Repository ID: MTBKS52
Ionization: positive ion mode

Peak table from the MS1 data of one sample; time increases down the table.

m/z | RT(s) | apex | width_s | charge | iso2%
1032.524 | 615 | 1.2e1 | 6 | - | -
141.964 | 616 | 4.9e1 | 5 | - | -
101.068 | 616 | 1.0e1 | 4 | - | -
243.888 | 616 | 8.1e0 | 4 | - | -
117.956 | 616 | 1.1e1 | 2 | - | -
115.967 | 617 | 2.3e1 | 8 | - | -
241.888 | 617 | 1.8e1 | 4 | - | -
404.331 | 618 | 2.9e1 | 6 | - | -
346.297 | 618 | 4.7e1 | 11 | - | -
140.994 | 618 | 1.2e1 | 5 | - | -
360.310 | 619 | 4.5e1 | 4 | - | -
390.322 | 619 | 2.5e1 | 3 | - | -
154.990 | 619 | 1.6e1 | 4 | - | -
135.115 | 619 | 1.6e1 | 4 | - | -
112.521 | 619 | 1.2e1 | 5 | - | -
406.176 | 620 | 2.3e1 | 5 | - | -
111.523 | 620 | 1.8e1 | 6 | - | -
573.239 | 620 | 1.6e1 | 4 | - | -
716.313 | 620 | 1.2e1 | 4 | - | -
715.320 | 620 | 2.6e1 | 3 | - | -
1044.021 | 620 | 2.4e1 | 3 | - | -
406.183 | 620 | 2.2e1 | 3 | - | -
369.141 | 620 | 1.7e1 | 5 | - | -
779.295 | 620 | 1.5e1 | 4 | - | -
735.277 | 620 | 1.5e1 | 2 | - | -
728.282 | 620 | 1.5e1 | 3 | - | -
100.014 | 620 | 1.1e1 | 3 | - | -
830.181 | 620 | 9.1e0 | 4 | - | -
796.230 | 620 | 8.1e0 | 3 | - | -
706.835 | 621 | 4.2e1 | 3 | - | -
571.242 | 621 | 3.8e1 | 4 | - | -
678.359 | 621 | 2.8e1 | 5 | - | -
673.297 | 621 | 1.3e1 | 4 | - | -
368.145 | 621 | 5.8e1 | 2 | - | -
102.012 | 621 | 7.1e0 | 8 | - | -
130.011 | 622 | 1.6e1 | 3 | - | -
101.071 | 622 | 8.2e0 | 3 | - | -
130.968 | 623 | 4.1e1 | 34 | - | -
111.982 | 623 | 1.6e1 | 5 | - | -
100.011 | 623 | 8.1e0 | 7 | - | -
112.517 | 624 | 1.6e1 | 4 | - | -
158.004 | 624 | 2.9e1 | 31 | - | -
115.964 | 624 | 2.6e1 | 9 | - | -
113.015 | 624 | 2.1e1 | 4 | - | -
171.995 | 625 | 1.0e1 | 3 | - | -
128.949 | 626 | 3.0e1 | 5 | - | -
450.222 | 626 | 1.0e1 | 3 | - | -
540.304 | 630 | 2.5e1 | 3 | - | -
452.241 | 631 | 5.2e1 | 3 | - | -
139.987 | 631 | 3.4e1 | 6 | - | -
111.519 | 632 | 2.0e1 | 10 | - | -
241.884 | 632 | 1.3e1 | 5 | - | -
158.003 | 633 | 2.6e1 | 7 | - | -
154.991 | 633 | 1.8e1 | 4 | - | -
117.958 | 633 | 1.3e1 | 4 | - | -
159.972 | 634 | 1.1e1 | 6 | - | -
101.504 | 634 | 8.1e0 | 4 | - | -
169.981 | 635 | 1.4e1 | 5 | - | -
111.984 | 636 | 1.6e1 | 7 | - | -
101.074 | 636 | 7.1e0 | 3 | - | -
659.359 | 636 | 5.8e1 | 4 | 1 | -
708.403 | 636 | 4.3e1 | 4 | - | -
366.146 | 636 | 4.2e1 | 4 | - | -
569.248 | 636 | 3.1e1 | 5 | - | -
722.430 | 636 | 3.0e1 | 3 | - | -
286.121 | 636 | 2.3e1 | 2 | - | -
309.207 | 636 | 2.0e1 | 6 | - | -
735.278 | 636 | 1.3e1 | 3 | - | -
704.829 | 637 | 4.1e1 | 3 | - | -
569.237 | 637 | 3.5e1 | 4 | - | -
677.379 | 637 | 3.3e1 | 4 | - | -
128.950 | 637 | 2.7e1 | 9 | - | -
171.997 | 637 | 8.5e0 | 4 | - | -
577.273 | 637 | 3.4e1 | 4 | - | -
577.279 | 639 | 3.8e1 | 3 | - | -
468.311 | 639 | 3.1e1 | 4 | - | -
100.011 | 641 | 9.8e0 | 8 | - | -
112.519 | 641 | 1.5e1 | 4 | - | -
111.982 | 642 | 2.1e1 | 4 | - | -
165.983 | 643 | 1.2e1 | 3 | - | -
112.516 | 643 | 1.4e1 | 14 | - | -
140.997 | 643 | 1.2e1 | 5 | - | -
337.270 | 643 | 7.5e0 | 4 | - | -
275.200 | 644 | 3.5e1 | 4 | - | -
286.619 | 644 | 2.2e1 | 3 | - | -
617.234 | 644 | 2.3e1 | 3 | - | -
452.236 | 645 | 3.5e1 | 3 | - | -
159.960 | 645 | 1.2e1 | 3 | - | -
519.650 | 645 | 7.1e0 | 4 | - | -
101.072 | 646 | 8.1e0 | 9 | - | -
110.519 | 646 | 7.1e0 | 7 | - | -
141.963 | 646 | 5.0e1 | 3 | - | -
113.013 | 646 | 1.9e1 | 5 | - | -
143.960 | 647 | 2.4e1 | 14 | - | -
100.013 | 648 | 1.3e1 | 4 | - | -
102.018 | 648 | 9.1e0 | 6 | - | -
141.958 | 649 | 4.4e1 | 3 | - | -
186.956 | 649 | 4.1e1 | 8 | - | -
157.999 | 649 | 2.1e1 | 4 | - | -
130.009 | 649 | 1.4e1 | 6 | - | -
169.988 | 649 | 9.3e0 | 4 | - | -
139.990 | 650 | 3.3e1 | 14 | - | -
111.981 | 650 | 1.2e1 | 2 | - | -
113.965 | 651 | 5.5e1 | 32 | - | -
130.969 | 651 | 2.6e1 | 5 | - | -
241.885 | 651 | 1.9e1 | 8 | - | -
156.965 | 651 | 8.4e0 | 7 | - | -
100.009 | 651 | 8.1e0 | 3 | - | -
115.968 | 652 | 1.7e1 | 6 | - | -
182.985 | 653 | 1.4e1 | 4 | - | -
117.955 | 653 | 9.1e0 | 3 | - | -
101.074 | 653 | 7.1e0 | 6 | - | -
113.015 | 654 | 1.5e1 | 4 | - | -
130.007 | 655 | 1.9e1 | 3 | - | -
100.012 | 655 | 7.1e0 | 4 | - | -
102.090 | 655 | 7.1e0 | 7 | - | -
128.951 | 656 | 3.2e1 | 28 | - | -
140.958 | 657 | 8.1e0 | 4 | - | -
1018.493 | 657 | 7.1e0 | 5 | - | -
141.959 | 658 | 5.1e1 | 7 | - | -
143.958 | 658 | 1.8e1 | 6 | - | -
112.519 | 658 | 1.5e1 | 8 | - | -
333.138 | 659 | 2.9e1 | 4 | - | -
130.966 | 659 | 3.3e1 | 19 | - | -
330.125 | 659 | 2.2e1 | 4 | - | -
351.148 | 660 | 4.9e1 | 2 | - | -
331.129 | 660 | 4.4e1 | 3 | - | -
279.219 | 660 | 3.2e1 | 4 | - | -
645.353 | 660 | 1.0e1 | 3 | - | -
627.359 | 660 | 7.1e0 | 4 | - | -
141.964 | 660 | 5.7e1 | 4 | - | -
577.273 | 660 | 4.4e1 | 5 | - | -
606.326 | 660 | 1.0e1 | 3 | - | -
117.956 | 660 | 7.5e0 | 4 | - | -
139.991 | 661 | 3.3e1 | 2 | - | -
578.286 | 661 | 1.5e1 | 4 | - | -
186.963 | 661 | 3.7e1 | 7 | - | -
115.968 | 661 | 2.6e1 | 8 | - | -
158.004 | 661 | 2.5e1 | 7 | - | -
113.017 | 661 | 1.4e1 | 8 | - | -
110.520 | 663 | 7.1e0 | 4 | - | -
130.006 | 664 | 1.4e1 | 6 | - | -
113.963 | 665 | 4.9e1 | 4 | - | -
101.072 | 665 | 1.5e1 | 2 | - | -
263.239 | 666 | 1.4e1 | 3 | - | -
137.967 | 666 | 9.1e0 | 5 | - | -
733.314 | 666 | 8.2e0 | 3 | - | -
112.519 | 666 | 1.1e1 | 10 | - | -
467.118 | 669 | 1.6e1 | 3 | - | -
101.070 | 669 | 1.1e1 | 13 | - | -
241.193 | 669 | 1.1e1 | 4 | - | -
1009.496 | 669 | 5.1e1 | 3 | - | -
561.167 | 669 | 3.6e1 | 4 | - | -
115.964 | 669 | 2.2e1 | 27 | - | -
184.982 | 669 | 2.0e1 | 7 | - | -
1062.400 | 669 | 1.0e1 | 3 | - | -
558.161 | 670 | 5.4e1 | 5 | - | -
506.266 | 670 | 4.1e1 | 6 | - | -
307.187 | 670 | 2.2e1 | 4 | - | -
158.005 | 670 | 2.1e1 | 14 | - | -
259.201 | 670 | 1.8e1 | 5 | - | -
559.166 | 670 | 3.6e1 | 6 | - | -
461.189 | 670 | 1.5e1 | 5 | - | -
300.982 | 670 | 1.4e1 | 4 | - | -
1309.029 | 670 | 7.1e0 | 4 | - | -
113.012 | 671 | 1.5e1 | 5 | - | -
130.010 | 671 | 1.4e1 | 6 | - | -
153.987 | 671 | 8.1e0 | 6 | - | -
171.991 | 672 | 1.1e1 | 9 | - | -
139.991 | 673 | 3.2e1 | 9 | - | -
102.014 | 673 | 1.1e1 | 3 | - | -
112.516 | 673 | 1.7e1 | 12 | - | -
165.984 | 673 | 1.0e1 | 3 | - | -
130.967 | 674 | 2.5e1 | 8 | - | -
113.017 | 674 | 1.2e1 | 3 | - | -
102.126 | 674 | 7.1e0 | 8 | - | -
186.960 | 674 | 3.3e1 | 11 | - | -
1014.781 | 675 | 1.9e1 | 4 | - | -
114.965 | 675 | 8.1e0 | 4 | - | -
1029.046 | 675 | 7.1e0 | 4 | - | -
1015.034 | 676 | 1.8e1 | 4 | - | -
1353.072 | 676 | 1.7e1 | 5 | - | -
144.983 | 676 | 1.5e1 | 5 | - | -
542.317 | 676 | 5.7e1 | 4 | - | -
288.632 | 676 | 4.1e1 | 3 | - | -
143.962 | 676 | 2.7e1 | 15 | - | -
278.624 | 676 | 2.4e1 | 2 | - | -
289.628 | 676 | 1.7e1 | 5 | - | -
620.270 | 676 | 1.7e1 | 5 | - | -
287.628 | 677 | 4.6e1 | 3 | - | -
1039.667 | 677 | 4.2e1 | 2 | - | -
522.940 | 677 | 1.4e1 | 3 | - | -
102.010 | 677 | 1.1e1 | 6 | - | -
287.127 | 677 | 1.5e1 | 3 | - | -
102.088 | 677 | 8.7e0 | 4 | - | -
601.263 | 678 | 4.3e1 | 4 | - | -
596.293 | 679 | 4.8e1 | 4 | - | -
597.309 | 679 | 2.1e1 | 3 | - | -
113.965 | 680 | 5.1e1 | 25 | - | -
111.519 | 680 | 2.7e1 | 29 | - | -
101.009 | 680 | 9.1e0 | 7 | - | -
128.954 | 681 | 3.6e1 | 8 | - | -
138.973 | 681 | 7.1e0 | 9 | - | -
112.519 | 682 | 1.4e1 | 7 | - | -
130.011 | 682 | 9.1e0 | 3 | - | -
568.226 | 682 | 4.4e1 | 3 | - | -
262.222 | 682 | 1.8e1 | 4 | - | -
569.234 | 683 | 2.7e1 | 5 | - | -
158.003 | 683 | 2.2e1 | 5 | - | -
101.069 | 683 | 1.9e1 | 7 | - | -
482.319 | 684 | 4.6e1 | 5 | - | -
110.514 | 684 | 7.1e0 | 6 | - | -
241.886 | 684 | 1.5e1 | 6 | - | -
243.881 | 684 | 1.2e1 | 5 | - | -
100.013 | 685 | 6.9e0 | 5 | - | -
143.956 | 685 | 2.4e1 | 7 | - | -
130.966 | 685 | 2.2e1 | 7 | - | -
112.514 | 685 | 1.5e1 | 4 | - | -
165.987 | 685 | 1.2e1 | 5 | - | -
101.505 | 685 | 1.1e1 | 8 | - | -
141.962 | 687 | 5.2e1 | 12 | - | -
184.986 | 687 | 2.4e1 | 8 | - | -
117.964 | 687 | 1.1e1 | 8 | - | -
113.011 | 688 | 2.0e1 | 3 | - | -
140.992 | 688 | 1.3e1 | 5 | - | -
460.276 | 689 | 4.8e1 | 3 | - | -
241.890 | 689 | 1.3e1 | 5 | - | -
100.007 | 689 | 9.1e0 | 3 | - | -
281.099 | 689 | 7.1e0 | 3 | - | -
112.958 | 689 | 1.3e1 | 6 | - | -
505.250 | 690 | 4.4e1 | 4 | - | -
560.182 | 690 | 2.8e1 | 6 | - | -
500.267 | 690 | 1.9e1 | 3 | - | -
467.115 | 690 | 1.9e1 | 3 | - | -
1038.480 | 690 | 7.1e0 | 4 | - | -
559.176 | 690 | 3.1e1 | 5 | - | -
529.254 | 690 | 2.8e1 | 7 | - | -
489.247 | 691 | 5.2e1 | 4 | - | -
259.205 | 691 | 3.5e1 | 3 | - | -
111.521 | 691 | 2.6e1 | 9 | - | -
229.049 | 691 | 2.0e1 | 6 | - | -
113.016 | 691 | 1.6e1 | 3 | - | -
471.247 | 691 | 3.1e1 | 4 | - | -
413.211 | 692 | 1.5e1 | 4 | - | -
542.314 | 692 | 4.5e1 | 3 | - | -
560.165 | 692 | 2.4e1 | 5 | - | -
1039.676 | 692 | 1.8e1 | 3 | - | -
453.234 | 693 | 1.8e1 | 4 | - | -
169.976 | 693 | 1.3e1 | 5 | - | -
565.161 | 693 | 1.1e1 | 3 | - | -
576.254 | 693 | 1.1e1 | 3 | - | -
130.963 | 694 | 1.9e1 | 7 | - | -
154.990 | 694 | 1.8e1 | 8 | - | -
130.009 | 694 | 1.5e1 | 13 | - | -
113.017 | 695 | 1.9e1 | 3 | - | -
241.887 | 695 | 1.4e1 | 9 | - | -
143.958 | 695 | 1.9e1 | 3 | - | -
635.191 | 696 | 3.1e1 | 3 | - | -
636.205 | 696 | 1.5e1 | 4 | - | -
719.168 | 696 | 7.1e0 | 3 | - | -
405.267 | 696 | 2.8e1 | 4 | - | -
581.274 | 696 | 2.0e1 | 2 | - | -
637.196 | 696 | 1.3e1 | 5 | - | -
101.507 | 697 | 1.1e1 | 4 | - | -
515.321 | 697 | 3.9e1 | 3 | - | -
545.263 | 697 | 1.6e1 | 2 | - | -
229.147 | 697 | 1.2e1 | 5 | - | -
101.070 | 697 | 1.2e1 | 17 | - | -
407.187 | 698 | 1.8e1 | 4 | - | -
632.199 | 698 | 1.4e1 | 4 | - | -
501.260 | 698 | 1.3e1 | 4 | - | -
139.989 | 699 | 3.9e1 | 28 | - | -
113.963 | 700 | 4.1e1 | 18 | - | -
128.952 | 700 | 2.0e1 | 5 | - | -
112.518 | 700 | 1.9e1 | 6 | - | -
111.979 | 701 | 1.5e1 | 11 | - | -
141.961 | 702 | 5.5e1 | 19 | - | -
182.979 | 702 | 2.2e1 | 5 | - | -
653.219 | 702 | 2.5e1 | 5 | - | -
651.215 | 702 | 2.3e1 | 4 | - | -
140.995 | 702 | 2.2e1 | 14 | - | -
619.282 | 703 | 2.3e1 | 6 | - | -
655.229 | 703 | 9.1e0 | 4 | - | -
223.985 | 703 | 8.7e0 | 3 | - | -
110.018 | 703 | 3.5e1 | 165 | - | -
102.123 | 705 | 7.1e0 | 3 | - | -
112.515 | 705 | 2.3e1 | 4 | - | -
243.887 | 705 | 1.0e1 | 4 | - | -
332.337 | 705 | 7.1e0 | 5 | - | -
113.015 | 706 | 1.9e1 | 9 | - | -
520.340 | 706 | 1.2e1 | 3 | - | -
114.017 | 706 | 8.1e0 | 8 | - | -
158.000 | 706 | 2.1e1 | 17 | - | -
169.980 | 706 | 1.1e1 | 2 | - | -
112.956 | 706 | 1.1e1 | 5 | - | -
138.976 | 707 | 9.7e0 | 5 | - | -
1103.294 | 707 | 2.9e1 | 4 | - | -
1102.544 | 707 | 2.3e1 | 5 | - | -
335.158 | 707 | 2.1e1 | 6 | - | -
1114.789 | 707 | 1.9e1 | 4 | - | -
165.990 | 707 | 1.3e1 | 6 | - | -
126.966 | 707 | 9.1e0 | 4 | - | -
113.966 | 708 | 4.5e1 | 6 | - | -
1104.323 | 708 | 2.2e1 | 3 | - | -
1118.266 | 708 | 6.9e0 | 5 | - | -
1471.421 | 708 | 6.7e0 | 4 | - | -
1103.533 | 708 | 2.7e1 | 4 | - | -
142.992 | 708 | 1.1e1 | 5 | - | -
836.591 | 709 | 1.7e1 | 2 | - | -
454.298 | 709 | 4.7e1 | 3 | - | -
100.014 | 709 | 9.1e0 | 4 | - | -
241.886 | 710 | 2.1e1 | 7 | - | -
159.971 | 710 | 1.1e1 | 5 | - | -
144.990 | 710 | 8.2e0 | 3 | - | -
164.001 | 710 | 7.1e0 | 4 | - | -
143.962 | 711 | 3.0e1 | 14 | - | -
115.964 | 711 | 2.6e1 | 19 | - | -
101.073 | 711 | 1.4e1 | 5 | - | -
111.520 | 712 | 3.4e1 | 26 | - | -
184.988 | 713 | 3.0e1 | 5 | - | -
113.018 | 713 | 2.0e1 | 14 | - | -
241.890 | 713 | 1.6e1 | 5 | - | -
130.010 | 713 | 1.1e1 | 4 | - | -
100.959 | 713 | 8.3e0 | 3 | - | -
508.291 | 714 | 1.0e1 | 4 | - | -
155.977 | 715 | 8.8e0 | 3 | - | -
507.265 | 715 | 3.0e1 | 4 | - | -
112.517 | 715 | 2.2e1 | 14 | - | -
336.256 | 716 | 3.8e1 | 5 | - | -
101.069 | 716 | 1.2e1 | 6 | - | -
159.966 | 716 | 9.1e0 | 3 | - | -
279.101 | 716 | 8.1e0 | 5 | - | -
617.452 | 717 | 1.5e1 | 4 | - | -
486.138 | 717 | 1.0e1 | 4 | - | -
184.986 | 717 | 3.2e1 | 11 | - | -
130.967 | 717 | 2.3e1 | 17 | - | -
241.882 | 717 | 1.9e1 | 6 | - | -
434.238 | 717 | 1.7e1 | 5 | - | -
101.508 | 718 | 9.1e0 | 12 | - | -
115.965 | 718 | 2.4e1 | 7 | - | -
542.413 | 718 | 9.7e0 | 4 | - | -
130.004 | 720 | 9.7e0 | 5 | - | -
533.364 | 721 | 4.6e1 | 5 | - | -
111.979 | 721 | 1.1e1 | 4 | - | -
139.988 | 722 | 5.0e1 | 20 | - | -
542.426 | 722 | 2.8e1 | 4 | - | -
512.415 | 723 | 4.2e1 | 4 | - | -
113.964 | 723 | 3.9e1 | 25 | - | -
459.331 | 723 | 1.2e1 | 6 | - | -
145.952 | 723 | 1.2e1 | 4 | - | -
467.356 | 723 | 4.2e1 | 3 | - | -
140.997 | 723 | 2.0e1 | 13 | - | -
677.356 | 723 | 1.0e1 | 4 | - | -
138.973 | 723 | 9.1e0 | 7 | - | -
469.385 | 724 | 1.9e1 | 4 | - | -
461.291 | 724 | 1.6e1 | 3 | - | -
277.221 | 724 | 1.4e1 | 4 | - | -
446.311 | 724 | 4.2e1 | 4 | - | -
442.363 | 724 | 1.0e1 | 3 | - | -
141.960 | 725 | 4.7e1 | 7 | - | -
112.966 | 725 | 9.5e0 | 4 | - | -
411.357 | 725 | 3.1e1 | 5 | - | -
101.069 | 725 | 1.2e1 | 5 | - | -
130.963 | 726 | 1.8e1 | 8 | - | -
145.950 | 726 | 1.4e1 | 3 | - | -
100.954 | 726 | 9.1e0 | 3 | - | -
125.971 | 726 | 7.1e0 | 5 | - | -
144.985 | 726 | 1.1e1 | 3 | - | -
415.298 | 727 | 3.5e1 | 7 | - | -
128.954 | 727 | 2.2e1 | 6 | - | -
433.241 | 727 | 1.7e1 | 3 | - | -
117.959 | 727 | 1.5e1 | 17 | - | -
130.007 | 727 | 1.1e1 | 6 | - | -
139.989 | 727 | 4.4e1 | 3 | - | -
143.960 | 727 | 3.5e1 | 18 | - | -
112.519 | 727 | 2.1e1 | 7 | - | -
436.286 | 728 | 2.3e1 | 4 | - | -
468.388 | 729 | 1.2e1 | 4 | - | -
182.972 | 730 | 3.2e1 | 9 | - | -
349.294 | 730 | 2.7e1 | 9 | - | -
158.008 | 730 | 1.8e1 | 12 | - | -
350.318 | 730 | 2.0e1 | 4 | - | -
357.269 | 730 | 1.0e1 | 5 | - | -
101.073 | 730 | 1.0e1 | 4 | - | -
100.962 | 730 | 6.8e0 | 4 | - | -
433.229 | 731 | 1.8e1 | 7 | - | -
141.961 | 732 | 5.1e1 | 8 | - | -
298.139 | 732 | 1.0e1 | 3 | - | -
113.016 | 733 | 2.2e1 | 19 | - | -
651.204 | 733 | 1.0e1 | 4 | - | -
528.409 | 733 | 7.1e0 | 3 | - | -
401.286 | 734 | 1.2e1 | 3 | - | -
149.017 | 734 | 8.1e0 | 4 | - | -
384.302 | 735 | 1.7e1 | 4 | - | -
449.287 | 736 | 1.7e1 | 3 | - | -
572.435 | 736 | 8.1e0 | 5 | - | -
145.954 | 736 | 1.8e1 | 6 | - | -
434.226 | 737 | 7.1e0 | 5 | - | -
143.964 | 737 | 3.2e1 | 5 | - | -
410.340 | 737 | 1.1e1 | 4 | - | -
